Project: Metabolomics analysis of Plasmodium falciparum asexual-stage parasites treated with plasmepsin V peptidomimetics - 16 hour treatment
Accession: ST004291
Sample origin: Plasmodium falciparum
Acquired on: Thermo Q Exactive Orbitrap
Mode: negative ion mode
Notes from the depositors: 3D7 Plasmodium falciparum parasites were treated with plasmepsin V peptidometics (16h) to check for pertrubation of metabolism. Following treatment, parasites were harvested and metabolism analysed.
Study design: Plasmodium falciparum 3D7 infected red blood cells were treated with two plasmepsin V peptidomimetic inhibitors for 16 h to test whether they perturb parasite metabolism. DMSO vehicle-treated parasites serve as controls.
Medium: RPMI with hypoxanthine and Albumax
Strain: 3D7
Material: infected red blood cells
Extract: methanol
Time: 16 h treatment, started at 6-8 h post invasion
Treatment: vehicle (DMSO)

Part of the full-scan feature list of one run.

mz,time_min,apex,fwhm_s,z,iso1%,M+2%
504.860,2.58,7.5e4,6,-,-,-
206.983,2.58,5.5e4,22,-,-,-
473.860,2.59,1.5e5,13,-,-,-
614.802,2.59,1.2e5,10,-,-,-
716.790,2.59,1.0e5,11,-,-,-
860.384,2.59,7.6e4,13,-,-,-
803.073,2.59,7.4e4,10,-,-,-
580.815,2.59,7.4e4,37,-,-,-
122.977,2.61,1.1e5,25,-,-,-
284.268,2.61,9.5e4,14,-,-,-
772.248,2.61,9.2e4,5,2,77,-
762.486,2.61,8.6e4,9,-,-,-
143.035,2.61,7.4e4,17,-,-,-
898.213,2.61,5.3e4,13,-,-,-
758.778,2.62,1.3e5,13,-,-,-
294.179,2.62,1.2e5,6,-,-,-
1049.986,2.62,9.1e4,9,-,-,-
984.178,2.62,7.8e4,10,-,-,-
739.764,2.62,7.8e4,10,-,-,-
792.747,2.64,7.6e4,14,-,-,-
686.280,2.66,1.4e5,7,-,-,-
495.841,2.66,1.3e5,18,-,-,-
767.750,2.66,7.1e4,8,-,-,-
749.764,2.67,1.5e5,41,-,-,-
873.382,2.67,1.5e5,10,-,-,-
652.814,2.67,9.5e4,6,-,-,-
824.648,2.67,4.7e4,12,-,-,-
950.692,2.69,2.3e5,10,-,-,-
146.980,2.69,1.2e5,19,-,-,-
789.407,2.70,2.1e5,28,-,-,-
966.015,2.70,1.3e5,21,-,-,-
825.230,2.70,1.3e5,14,-,-,-
738.113,2.70,9.4e4,6,-,-,-
225.173,2.70,4.5e4,7,-,-,-
643.799,2.72,1.5e5,4,-,-,-
663.806,2.72,1.4e5,9,-,-,-
122.000,2.72,1.2e5,4,-,-,-
813.737,2.72,1.2e5,13,-,-,-
898.214,2.72,1.1e5,9,-,-,-
548.827,2.72,1.0e5,6,-,-,-
906.736,2.72,9.2e4,5,-,-,-
822.755,2.72,8.2e4,15,-,-,-
368.885,2.74,2.0e5,51,-,-,-
860.050,2.74,1.6e5,12,-,-,-
970.690,2.74,1.5e5,75,-,-,-
833.745,2.74,1.4e5,20,-,-,-
864.739,2.74,1.1e5,14,-,-,-
724.773,2.74,1.0e5,9,-,-,-
655.291,2.74,7.7e4,14,-,-,-
579.276,2.74,7.2e4,21,-,-,-
235.170,2.74,6.9e4,10,-,-,-
188.954,2.75,1.6e5,48,-,-,-
855.729,2.75,1.2e5,17,-,-,-
719.098,2.75,9.3e4,5,-,-,-
560.818,2.75,8.1e4,22,-,-,-
122.958,2.75,7.7e4,4,-,-,-
931.695,2.77,1.5e5,30,-,-,-
792.243,2.77,1.4e5,5,-,-,-
972.689,2.77,8.9e4,8,-,-,-
124.002,2.77,7.5e4,15,-,-,-
473.859,2.78,1.5e5,14,-,-,-
515.851,2.78,1.4e5,10,-,-,-
1142.621,2.78,1.2e5,21,-,-,-
864.727,2.78,1.0e5,7,-,-,-
442.864,2.80,1.5e5,60,-,-,-
122.977,2.80,9.5e4,7,-,-,-
547.828,2.80,8.3e4,10,-,-,-
599.832,2.80,7.6e4,12,-,-,-
730.788,2.80,7.6e4,18,-,-,-
769.773,2.82,1.2e5,22,-,-,-
661.452,2.82,1.0e5,24,-,-,-
754.419,2.82,8.8e4,5,-,-,-
1116.640,2.82,8.0e4,9,-,-,-
895.370,2.83,1.3e5,14,-,-,-
188.911,2.83,1.2e5,9,-,-,-
122.985,2.83,1.0e5,7,-,-,-
919.703,2.83,1.0e5,9,-,-,-
800.773,2.83,9.7e4,5,-,-,-
100.998,2.83,9.6e4,8,-,-,-
683.817,2.83,6.9e4,4,-,-,-
193.051,2.83,6.8e4,14,-,-,-
440.837,2.83,4.6e4,9,-,-,-
188.967,2.85,1.6e5,9,-,-,-
694.809,2.85,1.4e5,6,-,-,-
188.907,2.85,1.3e5,13,-,-,-
228.969,2.85,1.3e5,7,-,-,-
122.982,2.85,1.0e5,7,-,-,-
1089.638,2.85,9.1e4,7,-,-,-
290.029,2.85,6.8e4,13,-,-,-
188.974,2.86,5.7e4,14,-,-,-
228.894,2.88,1.2e5,9,-,-,-
700.484,2.88,7.0e4,7,-,-,-
767.417,2.89,1.9e5,50,-,-,-
188.925,2.89,1.7e5,72,-,-,-
666.282,2.89,1.4e5,19,-,-,-
928.722,2.89,7.4e4,10,-,-,-
789.787,2.89,7.3e4,19,-,-,-
228.901,2.89,7.3e4,7,-,-,-
228.913,2.91,9.3e4,7,-,-,-
103.413,2.91,4.7e4,45,-,-,-
1003.672,2.93,9.9e4,38,-,-,-
294.938,2.93,9.8e4,35,-,-,-
227.202,2.93,7.4e4,9,-,-,-
686.778,2.94,9.3e4,6,-,-,-
732.428,2.94,7.8e4,10,-,-,-
836.753,2.94,7.1e4,9,-,-,-
228.908,2.96,1.6e5,18,-,-,-
895.373,2.96,1.3e5,5,-,-,-
294.869,2.96,9.7e4,10,-,-,-
100.978,2.96,9.2e4,13,-,-,-
866.721,2.97,1.5e5,11,-,-,-
610.825,2.97,1.4e5,7,-,-,-
508.837,2.97,1.1e5,17,-,-,-
122.958,2.97,1.0e5,7,-,-,-
206.930,2.97,8.0e4,9,-,-,-
294.877,2.97,5.6e4,9,-,-,-
719.765,2.99,1.2e5,10,-,-,-
504.860,2.99,9.5e4,10,-,-,-
702.794,2.99,7.4e4,31,-,-,-
783.465,2.99,7.4e4,29,-,-,-
873.380,3.01,1.5e5,6,-,-,-
485.854,3.01,1.1e5,37,-,-,-
800.773,3.01,8.7e4,10,-,-,-
233.103,3.01,8.3e4,8,-,-,-
652.791,3.02,1.1e5,11,-,-,-
334.855,3.02,7.7e4,11,-,-,-
684.111,3.02,6.9e4,6,-,-,-
347.909,3.02,4.5e4,12,-,-,-
495.293,3.04,1.2e5,6,-,-,-
979.344,3.04,1.0e5,11,-,-,-
295.406,3.05,1.9e5,57,-,-,-
91.639,3.05,9.9e4,29,-,-,-
886.728,3.07,1.4e5,6,-,-,-
813.737,3.07,1.3e5,10,-,-,-
143.071,3.08,7.0e4,7,-,-,-
972.686,3.08,6.2e4,10,-,-,-
754.085,3.10,2.4e5,12,-,-,-
694.808,3.10,1.1e5,5,-,-,-
817.395,3.10,6.8e4,8,-,-,-
984.175,3.10,6.6e4,5,-,-,-
769.771,3.12,9.0e4,10,-,-,-
1071.977,3.12,9.0e4,28,-,-,-
842.765,3.12,7.3e4,8,-,-,-
122.951,3.13,1.1e5,7,-,-,-
100.973,3.13,1.1e5,9,-,-,-
379.890,3.13,8.8e4,11,-,-,-
838.061,3.15,2.4e5,4,-,-,-
719.264,3.15,1.7e5,13,-,-,-
124.972,3.15,1.4e5,41,-,-,-
792.244,3.15,1.2e5,6,-,-,-
739.263,3.15,1.1e5,14,-,-,-
633.299,3.15,1.0e5,13,-,-,-
143.035,3.16,7.2e4,36,-,-,-
1001.334,3.18,1.0e5,11,-,-,-
855.727,3.20,1.3e5,9,-,-,-
560.317,3.20,1.3e5,23,-,-,-
122.983,3.20,1.2e5,10,-,-,-
171.139,3.20,8.3e4,11,-,-,-
824.648,3.20,4.6e4,13,-,-,-
228.975,3.21,1.4e5,8,-,-,-
826.732,3.21,1.4e5,33,-,-,-
294.869,3.21,1.2e5,8,-,-,-
747.790,3.21,1.1e5,8,-,-,-
845.231,3.21,1.0e5,18,-,-,-
91.639,3.21,9.1e4,13,-,-,-
762.486,3.21,7.4e4,23,-,-,-
878.212,3.21,6.7e4,11,-,-,-
473.859,3.23,1.7e5,15,-,-,-
122.958,3.23,1.2e5,16,-,-,-
206.930,3.23,8.3e4,22,-,-,-
122.960,3.23,7.2e4,8,-,-,-
702.793,3.23,7.0e4,6,-,-,-
441.891,3.23,5.7e4,33,-,-,-
860.050,3.24,1.5e5,8,-,-,-
1142.622,3.24,1.3e5,5,-,-,-
833.745,3.24,1.2e5,16,-,-,-
694.807,3.24,1.0e5,8,-,-,-
739.764,3.24,8.0e4,17,-,-,-
853.756,3.24,7.0e4,29,-,-,-
932.693,3.24,6.5e4,13,-,-,-
103.413,3.24,5.8e4,17,-,-,-
780.762,3.26,1.7e5,10,-,-,-
866.720,3.26,1.3e5,6,-,-,-
312.011,3.26,9.1e4,10,-,-,-
325.904,3.26,8.5e4,12,-,-,-
1049.987,3.26,8.4e4,18,-,-,-
154.088,3.26,8.2e4,21,-,-,-
643.798,3.28,1.5e5,6,-,-,-
146.980,3.28,1.2e5,9,-,-,-
1089.638,3.28,8.6e4,24,-,-,-
686.282,3.29,1.3e5,9,-,-,-
666.781,3.29,1.1e5,16,-,-,-
206.047,3.29,7.0e4,9,-,-,-
817.400,3.29,6.6e4,6,-,-,-
557.843,3.31,1.0e5,23,-,-,-
560.817,3.31,7.1e4,9,-,-,-
188.973,3.32,1.9e5,5,-,-,-
473.859,3.32,1.8e5,13,-,-,-
736.801,3.32,1.3e5,9,-,-,-
630.835,3.32,8.3e4,9,-,-,-
206.984,3.32,7.0e4,4,-,-,-
390.379,3.32,7.0e4,11,-,-,-
314.919,3.34,1.3e5,72,-,-,-
188.907,3.34,1.3e5,11,-,-,-
228.890,3.34,9.6e4,7,-,-,-
122.951,3.34,8.4e4,6,-,-,-
228.969,3.34,7.4e4,11,-,-,-
122.977,3.35,1.1e5,10,-,-,-
294.938,3.35,9.6e4,10,-,-,-
188.916,3.37,1.2e5,11,-,-,-
613.300,3.37,9.7e4,17,-,-,-
506.793,3.37,4.6e4,46,-,-,-
674.799,3.39,1.6e5,11,-,-,-
1120.629,3.39,1.1e5,9,-,-,-
188.962,3.39,1.0e5,29,-,-,-
825.229,3.39,8.0e4,5,-,-,-
754.419,3.39,7.9e4,7,-,-,-
221.154,3.39,7.3e4,5,-,-,-
94.981,3.40,2.5e5,67,-,-,-
273.925,3.40,1.2e5,21,-,-,-
702.792,3.40,7.0e4,6,-,-,-
524.869,3.42,1.0e5,10,-,-,-
548.826,3.42,8.0e4,11,-,-,-
123.902,3.43,1.5e5,20,-,-,-
758.769,3.43,1.2e5,7,-,-,-
864.733,3.43,9.5e4,8,-,-,-
580.314,3.43,9.4e4,8,-,-,-
648.119,3.43,9.1e4,6,-,-,-
164.964,3.43,8.1e4,10,-,-,-
100.993,3.43,7.7e4,11,-,-,-
686.781,3.43,7.1e4,15,-,-,-
1085.308,3.43,7.0e4,8,-,-,-
652.789,3.45,1.4e5,8,-,-,-
769.771,3.45,1.1e5,8,-,-,-
557.294,3.45,8.9e4,10,-,-,-
269.928,3.45,8.0e4,7,-,-,-
119.050,3.45,7.4e4,4,-,-,-
122.958,3.47,1.1e5,11,-,-,-
294.869,3.47,1.1e5,10,-,-,-
535.312,3.48,1.5e5,11,-,-,-
116.929,3.56,2.1e5,12,-,-,-
569.266,3.56,1.5e5,5,-,-,-
794.512,3.56,1.5e5,7,-,-,-
779.450,3.56,1.3e5,7,-,-,-
622.489,3.58,2.3e5,14,-,-,-
694.459,3.58,1.9e5,18,-,-,-
1009.748,3.58,1.7e5,8,-,-,-
1011.764,3.59,2.0e5,16,1,46,-
92.615,3.59,1.9e5,6,-,-,-
380.761,3.59,1.8e5,12,-,-,-
963.483,3.59,1.7e5,5,-,-,-
1044.438,3.59,1.4e5,12,-,-,-
87.729,3.59,8.6e4,14,-,-,-
390.745,3.61,2.8e5,9,-,-,-
872.509,3.61,2.8e5,12,-,-,-
679.508,3.61,2.3e5,9,-,-,-
715.476,3.61,2.3e5,7,-,-,-
415.754,3.61,2.3e5,8,-,-,-
709.519,3.61,1.9e5,12,-,-,-
493.336,3.61,1.8e5,7,-,-,-
92.501,3.61,9.0e4,7,-,-,-
1013.777,3.62,2.1e5,12,-,-,-
352.240,3.62,2.1e5,8,-,-,-
964.492,3.62,2.0e5,7,-,-,-
913.583,3.62,2.0e5,7,-,-,-
92.725,3.62,1.9e5,6,-,-,-
727.526,3.62,9.4e4,6,-,-,-
820.550,3.62,7.8e4,6,-,-,-
95.170,3.62,7.2e4,6,-,-,-
89.837,3.64,2.6e5,7,-,-,-
568.265,3.64,2.2e5,9,-,-,-
87.730,3.64,1.9e5,8,-,-,-
87.394,3.64,1.3e5,8,-,-,-
943.517,3.64,1.1e5,14,-,-,-
402.746,3.64,1.1e5,7,-,-,-
693.452,3.65,2.8e5,11,-,-,-
93.176,3.65,2.6e5,9,-,-,-
881.518,3.65,2.4e5,11,1,36,-
879.504,3.65,2.3e5,12,1,61,-
367.359,3.65,1.8e5,10,-,-,-
93.063,3.65,1.6e5,14,-,-,-
359.230,3.65,1.3e5,8,-,-,-
375.225,3.65,1.3e5,9,-,-,-
93.287,3.65,1.2e5,12,-,-,-
670.457,3.65,1.2e5,13,-,-,-
391.247,3.65,1.2e5,6,-,-,-
873.511,3.65,1.1e5,14,-,-,-
473.282,3.65,9.3e4,16,-,-,-
225.173,3.65,9.0e4,20,-,-,-
95.282,3.65,8.3e4,13,-,-,-
164.035,3.67,2.8e5,7,-,-,-
596.473,3.67,2.6e5,10,-,-,-
703.460,3.67,2.5e5,6,-,-,-
804.484,3.67,2.5e5,13,-,-,-
962.477,3.67,2.4e5,6,-,-,-
98.397,3.67,2.4e5,9,-,-,-
90.282,3.67,1.1e5,14,-,-,-
98.394,3.67,9.0e4,12,-,-,-
98.509,3.67,8.5e4,10,-,-,-
985.751,3.68,2.3e5,17,-,-,-
780.486,3.68,2.1e5,6,1,52,-
538.392,3.68,1.1e5,10,-,-,-
184.960,3.70,1.2e5,7,-,-,-
727.458,3.71,1.9e5,16,-,-,-
645.452,3.73,2.9e5,11,-,-,-
669.451,3.74,1.7e5,11,-,-,-
144.982,3.74,9.8e4,14,-,-,-
298.943,3.76,1.9e5,8,-,-,-
100.989,3.76,1.2e5,11,-,-,-
140.984,3.76,9.9e4,7,-,-,-
535.312,3.76,8.3e4,6,-,-,-
277.145,3.78,1.8e5,9,-,-,-
712.297,3.78,1.8e5,12,-,-,-
642.583,3.78,1.7e5,11,-,-,-
391.753,3.78,1.7e5,14,-,-,-
225.150,3.78,1.2e5,27,-,-,-
297.280,3.79,2.8e5,13,-,-,-
248.080,3.79,2.3e5,13,-,-,-
850.523,3.79,2.3e5,16,-,-,-
453.851,3.79,1.6e5,14,-,-,-
285.222,3.79,1.6e5,12,-,-,-
294.886,3.79,1.1e5,9,-,-,-
284.251,3.79,6.0e4,9,-,-,-
305.249,3.81,2.9e5,12,-,-,-
239.060,3.81,2.6e5,5,-,-,-
674.647,3.81,2.1e5,6,-,-,-
301.218,3.81,1.9e5,12,-,-,-
848.511,3.81,1.9e5,10,-,-,-
716.466,3.81,8.9e4,4,-,-,-
90.951,3.81,8.0e4,16,-,-,-
85.173,3.81,5.5e4,23,-,-,-
632.599,3.82,2.8e5,21,1,55,-
740.327,3.82,2.5e5,14,-,-,-
768.360,3.82,2.0e5,11,-,-,-
637.506,3.82,1.5e5,5,-,-,-
534.489,3.82,8.4e4,11,-,-,-
115.076,3.82,6.6e4,11,-,-,-
822.493,3.84,2.7e5,36,1,57,-
368.384,3.84,2.3e5,4,-,-,-
673.636,3.84,7.9e4,10,-,-,-
737.496,3.85,2.1e5,13,-,-,-
297.244,3.85,1.9e5,10,-,-,-
271.228,3.85,1.5e5,3,-,-,-
165.041,3.87,2.1e5,10,-,-,-
283.207,3.87,2.0e5,10,-,-,-
565.540,3.87,2.0e5,7,-,-,-
225.186,3.87,1.9e5,11,-,-,-
295.406,3.87,1.7e5,5,-,-,-
122.952,3.87,1.4e5,6,-,-,-
869.577,3.88,2.3e5,5,-,-,-
927.543,3.88,2.3e5,4,-,-,-
431.868,3.88,1.7e5,5,-,-,-
299.259,3.88,1.6e5,13,-,-,-
798.492,3.88,1.4e5,7,-,-,-
313.079,3.88,1.4e5,12,-,-,-
101.061,3.88,1.3e5,5,-,-,-
650.638,3.88,6.8e4,15,-,-,-
91.064,3.88,5.8e4,9,-,-,-
816.543,3.90,2.6e5,27,-,-,-
728.562,3.90,2.3e5,16,1,56,-
753.563,3.90,1.9e5,13,-,-,-
726.545,3.90,1.8e5,6,-,-,-
239.202,3.90,1.7e5,7,-,-,-
675.651,3.90,1.6e5,10,-,-,-
242.221,3.90,1.5e5,8,-,-,-
441.864,3.90,1.4e5,6,-,-,-
193.051,3.90,1.3e5,8,-,-,-
249.150,3.90,5.4e4,11,-,-,-
239.129,3.91,2.6e5,8,-,-,-
277.181,3.91,2.4e5,11,-,-,-
672.630,3.91,2.2e5,16,-,-,-
221.155,3.91,1.8e5,17,-,-,-
566.552,3.91,1.8e5,11,-,-,-
213.186,3.91,1.7e5,11,-,-,-
688.495,3.91,1.5e5,13,-,-,-
690.508,3.91,1.2e5,4,-,-,-
91.175,3.91,6.8e4,11,-,-,-
900.522,3.91,5.8e4,7,-,-,-
796.390,3.93,1.5e5,8,-,-,-
207.139,3.93,7.0e4,13,-,-,-
91.288,3.93,6.4e4,18,-,-,-
221.082,3.94,2.8e5,39,-,-,-
780.589,3.94,2.2e5,19,-,-,-
186.972,3.94,1.5e5,5,-,-,-
381.203,3.94,1.3e5,27,-,-,-
894.590,3.94,6.8e4,13,-,-,-
684.267,3.94,6.2e4,10,-,-,-
745.561,3.96,2.6e5,21,-,-,-
712.494,3.96,2.3e5,15,-,-,-
592.568,3.96,1.9e5,17,-,-,-
299.202,3.96,1.8e5,8,-,-,-
236.105,3.96,1.8e5,14,-,-,-
116.935,3.96,1.7e5,16,-,-,-
801.510,3.96,1.7e5,7,-,-,-
90.953,3.96,1.7e5,17,-,-,-
535.311,3.96,1.4e5,6,-,-,-
660.631,3.96,1.3e5,17,-,-,-
220.147,3.96,1.1e5,9,-,-,-
720.495,3.96,6.9e4,6,-,-,-
340.204,3.96,6.2e4,5,-,-,-
